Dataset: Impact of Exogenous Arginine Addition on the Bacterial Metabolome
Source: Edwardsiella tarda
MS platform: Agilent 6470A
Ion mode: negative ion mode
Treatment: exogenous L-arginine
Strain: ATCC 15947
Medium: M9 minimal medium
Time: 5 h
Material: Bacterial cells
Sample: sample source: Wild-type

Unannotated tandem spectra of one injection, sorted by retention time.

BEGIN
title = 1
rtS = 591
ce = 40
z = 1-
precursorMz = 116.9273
# m/z	相対強度
99.9246	19
100.9247	4
116.9277	100
END

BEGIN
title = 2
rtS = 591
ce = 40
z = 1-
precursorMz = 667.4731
# m/z	相対強度
53.0028	3
60.8955	3
60.8992	3
73.0384	3
83.9471	3
89.0068	3
100.9323	20
115.9195	100
130.9429	49
152.9945	4
217.7727	40
267.2334	5
488.4960	3
END

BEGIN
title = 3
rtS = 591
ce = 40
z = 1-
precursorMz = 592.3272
# m/z	相対強度
78.9578	38
96.9684	3
152.9949	62
171.0050	2
218.1334	14
218.1602	6
267.2330	100
268.2357	6
273.2107	2
279.2332	7
292.0595	9
421.2371	4
464.2753	9
592.3220	34
END

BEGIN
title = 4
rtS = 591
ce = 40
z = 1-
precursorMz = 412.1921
# m/z	相対強度
99.9245	100
115.9195	13
132.1708	8
155.9508	38
188.1670	8
253.9971	8
255.2336	12
412.1920	84
END

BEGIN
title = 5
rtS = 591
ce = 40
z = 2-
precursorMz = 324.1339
# m/z	相対強度
53.4492	9
70.2034	9
75.8456	9
78.9579	29
129.6021	8
147.1401	8
152.9946	100
164.3748	9
219.9087	13
219.9538	10
224.8297	12
224.8546	8
224.9622	9
267.2326	83
268.2370	14
275.6725	8
324.1328	11
399.3614	9
END

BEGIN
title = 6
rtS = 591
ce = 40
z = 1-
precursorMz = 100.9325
# m/z	相対強度
83.9295	1
85.9998	4
100.9323	100
END

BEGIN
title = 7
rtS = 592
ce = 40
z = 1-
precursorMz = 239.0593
# m/z	相対強度
74.9894	7
91.0204	9
102.9557	49
112.9844	4
142.0198	4
223.0279	100
224.0289	5
224.8265	7
224.9625	4
END

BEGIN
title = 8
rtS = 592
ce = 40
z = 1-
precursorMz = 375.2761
# m/z	相対強度
62.3794	7
102.9560	18
135.6578	7
217.6488	100
286.5470	8
303.4449	9
END

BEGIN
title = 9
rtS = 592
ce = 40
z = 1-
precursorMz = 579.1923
# m/z	相対強度
78.9579	50
96.9683	7
102.9558	13
112.9845	7
152.9949	100
153.9975	4
174.9774	5
186.9387	6
217.8273	5
217.8520	35
220.9831	12
238.9316	8
260.9749	4
267.2336	18
268.2366	10
306.9216	4
310.1063	3
310.9525	3
328.9640	4
335.2195	3
443.2216	9
533.1885	3
END

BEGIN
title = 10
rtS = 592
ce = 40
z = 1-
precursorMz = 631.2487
# m/z	相対強度
78.9577	23
112.9844	29
152.9946	35
154.9729	11
157.9985	9
220.0107	41
228.9566	11
252.0081	9
267.2325	100
267.9899	9
269.9408	9
290.9484	24
301.2159	14
345.0065	9
461.4949	13
495.2735	65
520.5721	10
526.8857	10
526.9820	12
532.6326	11
END

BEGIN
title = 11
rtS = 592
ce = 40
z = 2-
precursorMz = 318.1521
# m/z	相対強度
56.0108	8
56.6875	7
61.0070	8
74.8326	7
78.9579	34
97.1844	8
111.0551	7
112.9844	94
113.9879	52
152.9948	100
166.3234	8
176.6867	7
199.2471	7
214.9976	7
220.0248	22
224.8317	12
224.8550	7
243.9642	8
267.2333	81
268.2372	13
298.9943	10
311.9222	8
END

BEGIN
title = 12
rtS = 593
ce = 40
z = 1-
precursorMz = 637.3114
# m/z	相対強度
78.9578	71
96.9682	6
115.9196	4
150.9791	4
152.9949	100
183.0779	3
211.1962	4
217.9094	47
217.9296	4
237.1952	4
267.2321	24
268.2371	9
347.8844	4
421.2367	28
464.2797	6
561.3027	8
575.3134	12
END

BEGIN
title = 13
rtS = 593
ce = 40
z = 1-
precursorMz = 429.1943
# m/z	相対強度
54.0274	1
99.9246	5
100.9323	16
115.9195	100
116.9194	2
116.9272	8
152.9955	2
172.9540	7
217.7690	19
302.9879	1
381.1765	2
429.1944	13
END

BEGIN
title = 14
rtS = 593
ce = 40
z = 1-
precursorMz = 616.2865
# m/z	相対強度
78.9579	50
80.9172	16
148.9703	13
152.9949	100
159.9915	14
172.8835	13
193.2167	14
196.0381	13
260.9529	17
267.2329	71
275.7223	13
380.6887	14
589.1791	15
616.2925	55
END

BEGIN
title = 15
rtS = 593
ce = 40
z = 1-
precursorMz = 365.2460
# m/z	相対強度
96.0469	10
160.9759	11
218.9589	100
END

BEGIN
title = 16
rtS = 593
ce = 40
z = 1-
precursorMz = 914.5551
# m/z	相対強度
78.9578	56
94.9656	4
152.9948	100
267.2322	4
295.2641	59
421.2363	75
492.3103	37
505.1994	5
761.1963	4
END

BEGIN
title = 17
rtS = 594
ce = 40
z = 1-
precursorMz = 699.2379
# m/z	相対強度
95.1234	12
112.9845	30
152.9950	35
267.2330	100
310.9526	14
349.8472	12
358.9377	13
495.2718	81
502.3556	13
END

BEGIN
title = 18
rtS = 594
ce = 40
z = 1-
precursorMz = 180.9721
# m/z	相対強度
68.9945	5
84.9897	1
86.9852	3
112.9590	1
112.9844	100
132.9897	1
161.0011	1
END

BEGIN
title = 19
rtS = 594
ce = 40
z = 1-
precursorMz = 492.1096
# m/z	相対強度
78.9578	2
140.0107	2
196.0381	1
214.0482	2
218.2782	2
295.2643	100
296.2675	2
END

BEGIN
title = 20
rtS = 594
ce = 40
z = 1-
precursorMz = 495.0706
# m/z	相対強度
55.0302	3
78.9578	11
96.9688	1
152.9948	26
171.0054	1
227.0322	4
245.0426	1
267.1625	1
267.2330	100
268.2357	1
296.2696	1
297.2706	2
END

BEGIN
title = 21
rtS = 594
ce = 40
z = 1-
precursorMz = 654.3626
# m/z	相対強度
78.9578	25
117.0077	2
140.0108	6
152.9948	22
196.0368	17
214.0479	3
295.2639	100
306.1931	3
492.3113	35
507.1506	3
590.2803	4
654.3651	40
END

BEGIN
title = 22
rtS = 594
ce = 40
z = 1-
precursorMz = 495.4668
# m/z	相対強度
55.0300	2
78.9578	14
96.9686	1
152.9949	28
171.0055	1
227.0320	3
267.2332	100
267.2603	2
268.2363	5
END

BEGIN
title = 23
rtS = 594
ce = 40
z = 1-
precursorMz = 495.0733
# m/z	相対強度
55.0301	2
78.9578	13
96.9684	1
152.9949	27
171.0057	1
227.0323	4
245.0427	1
267.2330	100
268.2353	2
296.2679	1
297.2722	2
END

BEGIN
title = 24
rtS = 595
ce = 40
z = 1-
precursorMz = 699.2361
# m/z	相対強度
78.9577	13
97.0865	7
112.9844	19
127.9003	7
152.9949	41
212.0201	7
228.0291	6
247.2149	6
267.2329	100
290.9480	9
310.9526	12
430.2928	8
494.1230	7
495.2733	86
638.1039	10
691.5644	9
END

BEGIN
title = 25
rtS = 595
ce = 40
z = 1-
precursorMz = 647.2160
# m/z	相対強度
78.9579	100
90.9914	9
102.9556	28
112.9843	14
130.9435	14
152.9947	69
174.9766	13
194.9155	15
208.9273	11
218.2716	60
220.9849	13
233.9611	15
238.9311	11
306.9171	13
307.9994	74
348.7728	11
351.9889	45
485.9459	11
531.2457	12
END

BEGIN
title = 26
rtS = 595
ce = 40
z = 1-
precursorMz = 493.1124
# m/z	相対強度
78.9578	5
140.0108	2
196.0371	1
214.0482	3
295.2644	100
296.2675	48
END

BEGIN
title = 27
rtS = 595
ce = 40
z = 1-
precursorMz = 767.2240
# m/z	相対強度
78.9576	11
103.9292	11
112.9841	28
152.9944	33
224.8382	17
251.7814	15
267.2332	100
310.9535	27
495.2724	72
563.2637	25
END

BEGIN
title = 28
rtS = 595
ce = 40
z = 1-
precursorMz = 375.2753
# m/z	相対強度
67.9480	42
102.9560	100
257.7940	56
369.3249	45
END

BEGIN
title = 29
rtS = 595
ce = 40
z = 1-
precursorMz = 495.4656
# m/z	相対強度
55.0301	3
78.9578	13
96.9686	1
152.9948	27
171.0056	1
227.0317	4
267.1623	1
267.2332	100
268.2362	5
END

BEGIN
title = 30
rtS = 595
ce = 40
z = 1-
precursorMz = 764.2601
# m/z	相対強度
78.9574	6
112.9842	23
144.0364	5
195.9897	6
218.2411	9
218.2605	29
256.0777	5
295.2639	100
492.3078	30
522.4127	5
545.7380	6
560.2973	33
604.7860	6
END

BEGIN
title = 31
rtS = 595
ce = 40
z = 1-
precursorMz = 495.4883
# m/z	相対強度
55.0301	2
78.9578	15
96.9684	1
152.9949	29
171.0056	1
227.0321	4
267.2336	100
267.3045	1
268.2363	5
END

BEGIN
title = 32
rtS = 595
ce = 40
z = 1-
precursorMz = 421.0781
# m/z	相対強度
78.9579	60
96.9684	5
110.9842	3
150.9789	2
152.9950	100
153.0248	1
167.0103	3
171.0056	3
185.0209	1
217.9081	1
217.9348	3
253.2172	43
267.2327	3
END

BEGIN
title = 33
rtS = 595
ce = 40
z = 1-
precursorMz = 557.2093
# m/z	相対強度
78.9578	44
148.9565	12
152.9949	100
217.8843	11
217.9217	29
217.9630	6
224.8221	7
224.8424	8
253.2164	31
267.2313	9
352.9218	7
421.2346	38
443.2215	8
475.1191	7
489.2234	16
END

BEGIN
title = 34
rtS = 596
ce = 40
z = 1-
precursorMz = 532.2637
# m/z	相対強度
55.8919	4
78.9579	18
84.0421	4
152.9955	12
196.0369	7
218.0010	5
218.0390	18
218.0871	7
218.1219	5
227.2014	6
267.2328	100
324.8096	5
464.2769	51
483.8179	5
END

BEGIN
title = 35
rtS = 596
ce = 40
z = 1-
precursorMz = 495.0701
# m/z	相対強度
55.0301	4
78.9578	14
96.9686	1
152.9948	26
171.0059	1
218.2020	4
227.0321	4
267.2330	100
268.2355	1
297.2717	1
403.2267	1
END

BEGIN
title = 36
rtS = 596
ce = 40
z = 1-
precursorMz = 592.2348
# m/z	相対強度
78.9578	42
96.9683	4
99.9247	3
115.9195	2
121.0016	2
141.9585	3
150.9795	2
152.9948	54
178.8835	3
179.8910	5
182.2238	2
196.8941	6
267.2328	100
268.2366	3
279.2332	6
292.0601	8
295.2644	6
421.2378	4
556.2151	2
560.2947	2
574.2877	4
592.2357	15
END

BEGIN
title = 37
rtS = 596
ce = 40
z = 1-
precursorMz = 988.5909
# m/z	相対強度
78.9577	15
140.1472	2
152.9945	26
224.8353	3
238.7787	3
267.2328	100
268.2366	4
351.1588	3
495.2723	93
496.2763	4
626.4437	3
841.2849	3
END

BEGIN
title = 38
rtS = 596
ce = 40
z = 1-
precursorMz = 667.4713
# m/z	相対強度
78.9578	9
87.9324	4
100.9250	6
100.9321	25
115.9195	100
117.0159	5
130.9431	34
131.8564	5
152.9949	10
217.9190	62
449.9202	5
461.0206	6
END

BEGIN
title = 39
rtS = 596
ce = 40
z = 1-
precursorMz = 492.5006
# m/z	相対強度
78.9578	4
140.0110	2
214.0480	2
217.9784	3
267.2326	2
295.2643	100
296.2676	6
END

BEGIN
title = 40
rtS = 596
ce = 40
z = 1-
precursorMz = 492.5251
# m/z	相対強度
78.9578	4
140.0108	2
152.9948	1
196.0376	1
214.0479	2
267.2326	2
295.2649	100
295.3450	1
296.2674	5
END

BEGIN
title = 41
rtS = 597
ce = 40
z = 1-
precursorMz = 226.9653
# m/z	相対強度
73.0155	5
78.9578	6
86.9928	9
92.9944	8
102.9874	16
114.9875	9
130.9824	91
142.9913	13
152.9945	12
158.9777	100
159.0064	6
162.9976	10
184.8461	6
END

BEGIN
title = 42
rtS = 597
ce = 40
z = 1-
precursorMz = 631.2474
# m/z	相対強度
55.0300	3
78.9577	15
112.9845	7
152.9948	31
179.2021	2
217.8624	27
227.0323	6
267.2328	100
268.2379	3
290.9489	6
495.1887	2
495.2719	74
495.3541	2
496.2775	3
530.7544	2
563.2612	4
END

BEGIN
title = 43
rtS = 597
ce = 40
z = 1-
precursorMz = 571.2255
# m/z	相対強度
78.9580	8
110.9839	3
112.9840	3
152.9951	5
154.1375	3
167.0095	4
267.2330	100
268.2367	4
435.2514	42
503.2382	22
END

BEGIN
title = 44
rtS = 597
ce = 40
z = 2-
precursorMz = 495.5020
# m/z	相対強度
78.9578	9
152.9949	26
171.0058	1
227.0322	4
267.2332	100
267.2594	2
267.3031	1
268.2363	5
END

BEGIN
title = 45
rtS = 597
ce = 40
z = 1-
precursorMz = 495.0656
# m/z	相対強度
55.0301	4
78.9578	16
152.9949	30
171.0057	2
218.2644	5
227.0318	4
267.2330	100
403.2253	1
END

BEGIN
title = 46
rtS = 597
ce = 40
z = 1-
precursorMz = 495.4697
# m/z	相対強度
55.0301	3
78.9578	15
96.9681	1
152.9948	30
171.0054	2
218.2743	3
227.0322	3
245.0421	1
267.1464	1
267.2330	100
267.3018	1
268.2364	4
END

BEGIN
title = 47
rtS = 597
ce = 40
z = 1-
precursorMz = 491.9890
# m/z	相対強度
78.9578	5
140.0108	2
152.9951	2
196.0379	1
214.0484	2
218.2532	4
267.2326	9
295.2641	100
296.2688	1
END

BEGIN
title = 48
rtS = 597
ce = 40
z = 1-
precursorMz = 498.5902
# m/z	相対強度
78.9577	27
80.9619	5
103.8667	2
152.9949	26
153.9977	9
154.9988	20
158.9777	3
159.1923	2
163.0593	2
165.1949	2
218.2415	14
218.2670	13
229.0358	3
267.2326	35
267.2616	4
268.2364	100
268.2704	2
269.2391	46
270.2417	47
END

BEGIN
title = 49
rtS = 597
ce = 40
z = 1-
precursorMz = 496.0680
# m/z	相対強度
55.0300	2
78.9578	19
96.9685	2
152.9949	35
153.9979	2
171.0058	2
219.0133	1
227.0318	5
245.0434	1
267.2331	100
268.2363	42
END

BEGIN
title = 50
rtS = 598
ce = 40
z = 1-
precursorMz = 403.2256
# m/z	相対強度
57.0133	2
59.9491	2
78.9580	6
94.9944	3
100.9324	7
115.9196	13
130.9431	17
152.9950	18
198.9316	5
267.2329	100
268.2381	3
386.0712	3
403.2245	20
END

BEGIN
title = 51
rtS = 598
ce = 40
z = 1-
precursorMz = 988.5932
# m/z	相対強度
73.0276	8
77.0127	8
78.9578	15
152.9950	34
156.0251	8
217.9590	99
267.2328	100
273.9713	7
339.3311	9
495.2730	94
496.2750	11
796.7658	8
END

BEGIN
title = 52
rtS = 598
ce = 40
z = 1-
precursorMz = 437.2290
# m/z	相対強度
78.9578	4
110.9841	4
167.0103	1
185.0213	2
186.0247	1
187.0257	1
267.2332	53
268.2366	45
269.2396	100
269.3100	1
270.2441	2
END

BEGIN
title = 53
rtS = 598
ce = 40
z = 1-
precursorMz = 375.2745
# m/z	相対強度
96.9589	10
102.9555	100
112.9846	10
144.9350	11
218.7450	9
219.2334	14
219.2702	25
238.9307	18
286.9085	10
325.9128	10
334.9948	11
END

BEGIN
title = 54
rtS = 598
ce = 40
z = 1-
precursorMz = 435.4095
# m/z	相対強度
78.9578	2
110.9841	2
167.0102	1
185.0213	2
267.2336	100
268.2362	6
END

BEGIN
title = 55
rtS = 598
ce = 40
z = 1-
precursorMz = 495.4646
# m/z	相対強度
55.0302	3
78.9579	15
96.9686	1
152.9950	28
171.0057	1
217.7463	4
227.0322	4
245.0432	1
267.2333	100
267.3022	1
268.2364	4
END

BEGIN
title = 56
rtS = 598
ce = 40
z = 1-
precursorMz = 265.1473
# m/z	相対強度
96.9589	85
112.9846	7
169.9137	3
178.9918	7
216.9883	7
217.8614	39
244.9836	9
265.1483	100
END

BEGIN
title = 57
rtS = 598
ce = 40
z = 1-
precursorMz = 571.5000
# m/z	相対強度
78.9578	7
110.9842	3
112.9841	2
152.9945	3
167.0106	4
185.0207	2
217.8464	3
217.8824	1
267.2330	100
267.3188	1
268.2356	7
371.1826	1
435.2516	43
436.2538	3
503.2381	20
504.2440	2
END

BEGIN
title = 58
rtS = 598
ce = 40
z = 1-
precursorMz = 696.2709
# m/z	相対強度
53.9806	8
78.9579	12
126.9434	10
208.2398	9
218.1664	100
295.2644	56
333.8174	9
492.3123	18
560.2932	15
END

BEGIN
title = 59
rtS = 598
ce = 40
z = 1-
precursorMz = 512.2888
# m/z	相対強度
69.0699	13
78.9580	24
130.1631	12
152.9950	54
160.8051	12
198.9312	12
218.0828	47
218.1092	96
267.2336	100
268.2350	13
END

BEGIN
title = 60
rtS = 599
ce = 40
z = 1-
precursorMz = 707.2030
# m/z	相対強度
78.9581	5
105.8974	3
112.9844	33
167.0100	3
180.9710	4
219.0456	11
219.0727	13
267.2061	2
267.2327	100
337.3475	3
435.2521	28
503.2400	42
571.2279	5
628.3516	3
END

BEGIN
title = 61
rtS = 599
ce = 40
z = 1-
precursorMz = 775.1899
# m/z	相対強度
78.9580	9
87.8978	6
108.0715	6
112.9844	58
208.0373	6
218.1807	55
218.2070	16
248.9619	10
267.2332	100
309.8459	6
435.2534	22
460.9093	7
503.2398	49
END

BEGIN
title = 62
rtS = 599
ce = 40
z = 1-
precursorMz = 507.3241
# m/z	相対強度
78.9578	27
112.9848	7
152.9949	31
218.1206	6
218.1591	19
218.1987	24
224.8297	10
224.8505	7
228.0637	8
267.2332	61
268.2361	100
279.2336	26
295.2647	17
296.2670	64
349.3511	7
373.7596	7
END

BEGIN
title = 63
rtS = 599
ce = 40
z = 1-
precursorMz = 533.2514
# m/z	相対強度
78.9579	58
85.0283	27
96.9687	6
129.0181	41
152.9948	100
218.1958	35
260.8915	3
267.2334	54
268.2374	12
403.2260	26
421.2380	5
465.2838	10
533.2509	46
END
